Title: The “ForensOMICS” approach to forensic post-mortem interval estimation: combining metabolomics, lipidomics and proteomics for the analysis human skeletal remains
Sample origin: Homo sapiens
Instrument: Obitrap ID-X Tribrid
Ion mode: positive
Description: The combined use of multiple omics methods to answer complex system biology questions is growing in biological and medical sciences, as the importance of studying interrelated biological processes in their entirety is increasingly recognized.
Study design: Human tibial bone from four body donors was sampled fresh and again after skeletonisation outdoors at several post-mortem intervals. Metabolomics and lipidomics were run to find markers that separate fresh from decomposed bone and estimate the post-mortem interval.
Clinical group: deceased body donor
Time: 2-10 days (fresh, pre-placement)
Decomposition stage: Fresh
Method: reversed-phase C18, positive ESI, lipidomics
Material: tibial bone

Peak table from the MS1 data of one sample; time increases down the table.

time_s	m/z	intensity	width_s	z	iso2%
113	549.063	3.0e5	8	-	-
113	577.372	2.8e5	5	-	-
113	558.419	2.7e5	14	-	-
113	866.600	2.6e5	5	-	-
114	683.425	1.3e6	5	2	-
114	477.302	9.5e5	8	2	-
114	913.471	8.1e5	4	1	28
114	869.445	7.7e5	3	1	-
115	661.412	1.8e6	7	2	-
115	825.420	8.1e5	3	-	-
115	437.375	3.5e5	6	-	-
115	618.890	3.2e5	7	-	-
115	491.877	2.8e5	3	-	-
115	436.271	2.7e5	6	-	-
116	524.710	2.8e5	16	-	-
117	1172.710	8.5e5	5	1	36
117	1128.684	1.3e6	5	-	-
117	408.370	1.1e6	5	1	-
117	781.393	7.4e5	4	1	-
117	364.343	6.1e5	8	-	-
117	737.367	5.2e5	5	1	-
117	826.423	4.4e5	5	-	-
117	1130.690	3.8e5	4	-	-
117	788.494	2.9e5	3	-	-
118	636.781	2.9e5	14	-	-
118	358.296	1.7e6	8	1	-
118	596.877	2.4e5	6	-	-
119	478.323	1.1e6	5	1	-
119	1129.687	1.1e6	5	-	-
119	418.354	9.7e5	8	1	-
119	395.364	5.5e5	5	1	-
119	353.269	5.4e5	9	-	-
119	693.341	4.2e5	2	-	-
119	434.349	4.0e5	5	-	-
119	1168.850	3.7e5	2	-	-
119	700.443	3.5e5	2	-	-
119	744.468	3.4e5	3	-	-
119	546.375	3.4e5	6	2	-
119	395.278	2.8e5	5	-	-
119	910.124	2.7e5	5	-	-
120	529.333	1.8e6	5	2	-
121	416.338	6.2e5	9	-	-
121	507.320	4.8e5	3	-	-
121	502.349	4.2e5	4	-	-
121	524.362	4.1e5	5	-	-
121	382.296	3.9e5	10	-	-
121	393.263	3.4e5	9	1	-
121	480.837	2.9e5	6	-	-
124	540.333	1.6e6	3	1	-
124	854.584	1.4e6	4	1	15
124	422.385	9.5e5	5	-	-
124	510.437	7.2e5	5	1	-
124	898.610	7.0e5	4	1	-
124	440.338	7.0e5	6	1	-
124	998.611	5.8e5	8	-	-
124	534.053	5.6e5	13	-	-
124	526.396	4.4e5	24	-	-
124	554.060	4.4e5	5	-	-
124	414.323	4.0e5	9	-	-
124	727.026	4.0e5	6	-	-
124	612.390	3.4e5	4	-	-
124	458.323	3.2e5	5	2	-
124	629.468	3.2e5	9	-	-
124	630.392	3.2e5	7	-	-
124	541.451	3.0e5	15	-	-
124	942.636	2.8e5	8	1	-
124	585.442	2.7e5	6	-	-
124	408.312	2.5e5	10	-	-
124	380.280	2.5e5	10	-	-
124	384.312	2.5e5	6	-	-
124	568.364	2.5e5	3	-	-
125	549.417	1.4e6	23	1	-
125	660.486	1.1e6	5	1	-
125	616.460	9.2e5	6	-	-
125	836.088	8.5e5	5	2	-
125	378.359	8.0e5	5	-	-
125	505.391	7.9e5	62	2	-
125	466.411	7.5e5	5	-	-
125	857.599	7.4e5	5	-	-
125	527.905	6.3e5	25	-	-
125	496.307	6.1e5	4	1	-
125	572.435	6.1e5	5	-	-
125	536.391	4.7e5	8	-	-
125	672.490	4.6e5	24	1	-
125	580.417	4.5e5	3	-	-
125	469.394	4.4e5	11	-	-
125	388.213	4.3e5	3	-	-
125	532.386	4.2e5	8	-	-
125	356.280	4.1e5	12	-	-
125	576.412	4.0e5	9	-	-
125	558.403	4.0e5	6	2	-
125	480.335	3.9e5	8	-	-
125	602.430	3.8e5	6	2	-
125	570.422	3.7e5	12	-	-
125	358.260	3.6e5	3	-	-
125	377.270	3.6e5	7	-	-
125	716.517	3.6e5	5	-	-
125	417.262	3.6e5	5	-	-
125	658.475	3.5e5	6	-	-
125	702.501	3.4e5	6	-	-
125	408.333	3.4e5	5	-	-
125	705.013	3.3e5	5	-	-
125	480.391	3.3e5	5	-	-
125	514.879	3.2e5	9	-	-
125	666.132	2.7e5	5	-	-
125	549.063	2.5e5	10	-	-
125	551.396	2.4e5	4	-	-
125	810.558	1.8e6	5	1	13
125	607.430	4.2e5	10	3	-
125	901.626	3.5e5	5	-	-
126	1080.798	4.7e5	6	-	-
126	620.438	4.5e5	5	-	-
126	563.738	4.5e5	6	-	-
126	636.447	3.0e5	6	-	-
126	510.401	2.8e5	22	-	-
126	529.383	2.7e5	6	-	-
126	848.528	2.6e5	3	-	-
126	452.323	2.6e5	65	-	-
126	746.527	2.5e5	9	-	-
127	766.532	1.9e6	6	1	12
127	528.410	4.5e5	9	-	-
127	536.351	2.9e5	6	-	-
127	583.411	2.8e5	5	-	-
129	371.328	8.0e5	5	-	-
129	484.385	3.7e5	8	-	-
129	392.375	2.9e5	8	-	-
129	592.420	4.8e5	13	-	-
130	436.401	4.7e5	5	1	-
130	514.377	4.2e5	9	-	-
130	488.360	3.9e5	8	1	-
130	465.346	3.0e5	6	-	-
130	699.409	2.5e5	3	-	-
130	630.478	2.4e5	5	-	-
131	835.586	1.4e6	2	-	-
131	770.551	1.2e6	3	-	-
131	776.574	9.8e5	9	1	-
131	540.448	9.7e5	11	-	-
131	878.642	9.3e5	3	1	-
131	483.377	6.6e5	3	-	-
131	864.625	5.7e5	3	-	-
131	470.352	5.6e5	9	2	-
131	492.365	5.2e5	12	2	-
131	858.603	4.8e5	9	-	-
131	922.668	4.7e5	8	-	-
131	524.375	4.6e5	4	-	-
131	964.715	4.3e5	3	-	-
131	463.344	4.2e5	3	-	-
131	614.449	4.1e5	9	-	-
131	544.341	3.9e5	5	-	-
131	480.427	3.9e5	7	-	-
131	607.096	3.8e5	16	-	-
131	664.463	3.8e5	4	1	-
131	497.425	3.8e5	10	-	-
131	440.359	3.7e5	5	-	-
131	924.140	3.6e5	9	-	-
131	448.339	3.6e5	14	2	-
131	1037.775	3.5e5	4	-	-
131	482.370	3.4e5	24	-	-
131	444.334	3.2e5	5	-	-
131	554.427	3.2e5	9	-	-
131	453.399	3.1e5	5	-	-
131	966.695	3.0e5	9	-	-
131	716.452	3.0e5	3	-	-
131	524.453	2.9e5	9	-	-
131	651.122	2.9e5	11	-	-
131	820.600	6.6e5	7	1	-
132	835.621	3.8e5	11	-	-
132	844.587	3.7e5	3	-	-
132	492.325	3.7e5	3	-	-
132	519.378	3.2e5	5	-	-
132	494.325	3.1e5	7	-	-
132	575.414	3.0e5	6	-	-
132	421.354	3.0e5	4	-	-
132	797.502	2.9e5	5	-	-
132	409.307	2.8e5	7	-	-
132	655.383	2.8e5	5	-	-
132	475.298	2.7e5	5	-	-
132	757.036	2.7e5	5	-	-
132	425.216	5.6e5	5	1	-
133	590.427	1.7e6	6	1	-
133	644.396	8.2e5	6	1	-
135	520.340	6.0e5	7	1	-
135	675.477	2.5e5	8	-	-
135	653.464	2.5e5	5	-	-
135	546.401	1.4e6	5	1	-
135	733.552	3.8e5	7	-	-
135	671.129	3.3e5	5	3	-
136	600.369	4.4e5	5	1	-
136	609.438	3.5e5	3	-	-
136	498.401	3.4e5	4	-	-
136	631.451	2.8e5	5	-	-
136	414.184	2.5e5	4	-	-
137	644.495	1.9e6	11	-	-
137	746.564	1.8e6	13	1	-
137	688.521	1.4e6	7	1	-
137	790.589	1.3e6	16	-	-
137	732.548	1.1e6	9	-	-
137	834.616	1.1e6	15	-	-
137	363.221	1.1e6	5	1	-
137	502.375	1.0e6	5	1	-
137	931.636	4.7e5	7	2	-
137	953.649	3.7e5	5	2	-
137	656.454	3.2e5	7	3	-
137	627.103	6.5e5	6	3	-
137	533.719	5.7e5	6	-	-
137	641.778	5.6e5	5	3	-
137	578.414	3.2e5	20	-	-
137	587.926	3.1e5	3	-	-
137	418.354	2.8e5	5	-	-
137	665.797	2.5e5	3	-	-
139	627.771	4.0e5	8	-	-
140	486.380	2.5e5	4	-	-
140	887.610	1.2e6	5	-	-
140	583.076	1.2e6	7	3	-
140	597.752	9.9e5	7	3	-
140	612.428	9.7e5	6	3	-
140	523.247	9.4e5	4	-	-
140	909.623	8.6e5	7	2	-
140	458.349	6.5e5	5	1	-
140	556.344	4.3e5	6	1	-
140	642.446	3.3e5	10	-	-
140	584.080	2.9e5	6	-	-
140	889.115	2.7e5	4	-	-
140	558.380	2.5e5	4	-	-
141	508.189	1.7e6	4	1	22
141	507.273	7.4e5	4	1	-
141	483.377	5.3e5	5	-	-
141	445.121	3.6e5	5	1	44
141	529.328	3.2e5	4	-	-
141	771.052	2.9e5	11	-	-
141	410.349	2.5e5	7	-	-
141	543.399	2.4e5	5	-	-
141	371.103	3.3e5	6	-	-
142	865.597	1.8e6	6	2	-
142	888.112	1.2e6	4	-	-
142	615.488	1.2e6	17	1	-
142	659.515	1.1e6	11	-	-
142	703.541	9.2e5	13	-	-
142	601.472	8.5e5	9	1	-
142	557.446	8.3e5	8	-	-
142	463.132	6.7e5	5	1	34
142	879.612	6.6e5	3	-	-
142	888.613	5.3e5	7	-	-
142	1168.851	5.1e5	5	-	-
142	823.076	5.1e5	6	-	-
142	791.594	5.0e5	15	-	-
142	622.106	4.9e5	4	-	-
142	1052.767	4.7e5	5	-	-
142	573.391	3.4e5	4	-	-
142	524.250	2.9e5	4	-	-
142	616.960	2.8e5	10	-	-
144	553.726	1.6e6	5	3	-
144	568.401	1.2e6	6	3	-
144	578.079	7.1e5	8	-	-
144	583.745	6.7e5	6	-	-
144	548.394	5.6e5	19	-	-
144	400.343	4.4e5	6	1	-
144	534.388	3.5e5	7	-	-
144	815.078	3.2e5	12	-	-
144	395.358	3.2e5	5	-	-
144	541.415	3.1e5	11	-	-
144	880.616	3.0e5	7	-	-
144	666.467	2.8e5	3	-	-
144	784.573	2.7e5	5	-	-
144	414.323	2.7e5	7	-	-
144	483.879	2.5e5	14	-	-
144	539.051	1.5e6	6	3	-
144	702.497	6.3e5	4	-	-
144	426.359	2.5e5	6	-	-
145	525.044	4.0e5	7	3	-
146	524.710	9.2e5	9	-	-
146	674.464	7.7e5	5	1	-
146	399.359	6.6e5	5	1	-
146	526.315	5.7e5	6	-	-
146	679.418	2.7e5	5	-	-
147	661.472	5.6e5	6	1	82
147	385.228	5.3e5	6	1	-
147	818.588	5.2e5	3	1	-
147	534.297	4.7e5	5	-	-
147	380.249	3.7e5	7	-	-
147	561.398	3.2e5	7	-	-
147	623.511	3.0e5	4	1	-
147	399.310	2.7e5	4	-	-
147	737.462	4.3e5	5	1	-
147	961.734	3.7e5	4	1	-
148	639.488	1.3e6	5	1	11
148	939.754	1.1e6	4	1	19
148	531.388	1.1e6	3	-	-
148	473.346	9.6e5	3	-	-
148	575.414	9.3e5	3	-	-
148	402.359	9.0e5	5	1	-
148	487.362	9.0e5	3	-	-
148	524.375	7.6e5	10	-	-
148	517.372	6.8e5	4	-	-
148	779.050	6.7e5	7	-	-
148	619.440	6.7e5	4	-	-
148	591.388	6.5e5	3	1	-
148	443.336	6.5e5	4	-	-
148	635.414	6.5e5	3	1	-
148	547.362	5.9e5	3	-	-
148	454.294	5.1e5	6	1	-
148	679.441	4.8e5	4	1	-
148	429.320	4.0e5	4	-	-
148	577.372	3.9e5	6	1	-
148	621.398	3.8e5	3	1	-
148	533.345	3.7e5	4	-	-
148	707.493	3.5e5	5	1	-
148	372.349	3.5e5	5	-	-
148	767.493	3.4e5	3	-	-
148	751.518	3.3e5	3	1	-
148	709.450	3.3e5	3	-	-
148	452.422	3.3e5	6	1	-
148	503.336	3.2e5	3	-	-
148	560.312	3.2e5	3	-	-
148	489.320	3.1e5	3	-	-
148	723.468	3.0e5	4	-	-
148	811.519	2.9e5	4	-	-
148	665.423	2.7e5	7	1	-
148	660.517	2.6e5	5	-	-
148	605.425	2.5e5	11	-	-
148	352.322	3.1e5	6	-	-
148	643.488	2.6e5	4	-	-
149	509.700	5.9e5	8	3	-
149	360.363	5.6e5	6	1	-
149	356.353	3.1e5	7	-	-
150	502.328	3.4e5	4	-	-
150	548.370	3.3e5	7	1	-
150	495.359	3.1e5	3	-	-
150	504.390	2.9e5	5	-	-
151	407.209	4.1e5	9	-	-
152	510.437	5.6e5	5	-	-
152	357.349	4.5e5	4	-	-
152	425.368	3.4e5	8	-	-
153	510.357	8.3e5	7	1	-
153	760.579	3.7e5	5	-	-
153	660.987	3.2e5	3	-	-
153	669.486	3.2e5	5	-	-
153	804.605	2.8e5	5	-	-
153	709.824	2.8e5	6	3	-
155	448.364	1.3e6	4	1	-
155	668.984	1.2e6	6	-	-
155	506.361	1.1e6	7	1	-
155	420.333	9.2e5	6	1	-
155	466.411	8.6e5	5	1	-
155	408.370	8.5e5	9	1	-
155	363.312	6.5e5	8	1	-
155	380.338	5.7e5	9	1	-
155	695.148	5.7e5	2	3	-
155	716.553	5.1e5	6	-	-
155	680.475	5.1e5	6	3	-
155	1011.692	3.6e5	7	2	-
155	744.584	2.5e5	15	-	-
157	554.176	1.0e6	5	1	31
157	371.102	9.8e5	5	1	17
157	651.122	7.1e5	7	3	-
157	665.797	6.9e5	6	3	-
157	989.678	6.1e5	2	2	-
157	672.527	4.8e5	8	1	-
157	681.142	2.7e5	8	-	-
157	598.490	2.7e5	10	1	-
157	537.150	2.5e5	5	-	-
158	364.343	7.5e5	5	1	-
158	376.333	4.0e5	4	-	-
158	401.267	2.7e5	3	-	-
158	541.451	2.7e5	4	-	-
159	1184.846	1.6e6	6	1	26
159	636.447	1.0e6	8	3	-
159	945.653	8.4e5	6	2	-
159	651.791	6.7e5	6	-	-
159	967.666	5.4e5	7	2	-
159	523.325	4.2e5	5	1	-
160	518.370	1.5e6	5	1	9
161	621.771	1.4e6	7	3	-
161	1140.820	1.3e6	8	1	22
161	365.317	4.7e5	6	1	-
161	551.454	2.6e5	7	-	-
161	464.315	1.6e6	7	1	-
161	924.141	9.8e5	7	2	-
161	506.396	7.9e5	6	1	-
161	618.460	2.8e5	6	-	-
161	664.516	2.7e5	2	-	-
164	592.420	1.9e6	7	3	-
164	1096.793	1.9e6	6	1	23
164	607.096	1.8e6	6	3	-
164	901.626	1.8e6	5	2	-
164	391.333	1.0e6	5	-	-
164	923.639	9.3e5	7	-	-
164	378.359	8.5e5	9	-	-
164	422.385	7.3e5	5	1	-
164	428.375	6.0e5	5	1	-
164	628.500	5.9e5	12	-	-
164	392.337	4.6e5	6	-	-
164	656.532	2.6e5	3	-	-
165	578.414	1.1e6	9	-	-
165	584.474	7.5e5	6	1	-
165	389.318	4.8e5	5	-	-
165	1124.825	4.7e5	10	-	-
165	554.464	4.6e5	4	1	-
165	1081.802	2.7e5	6	-	-
165	494.362	2.6e5	8	-	-
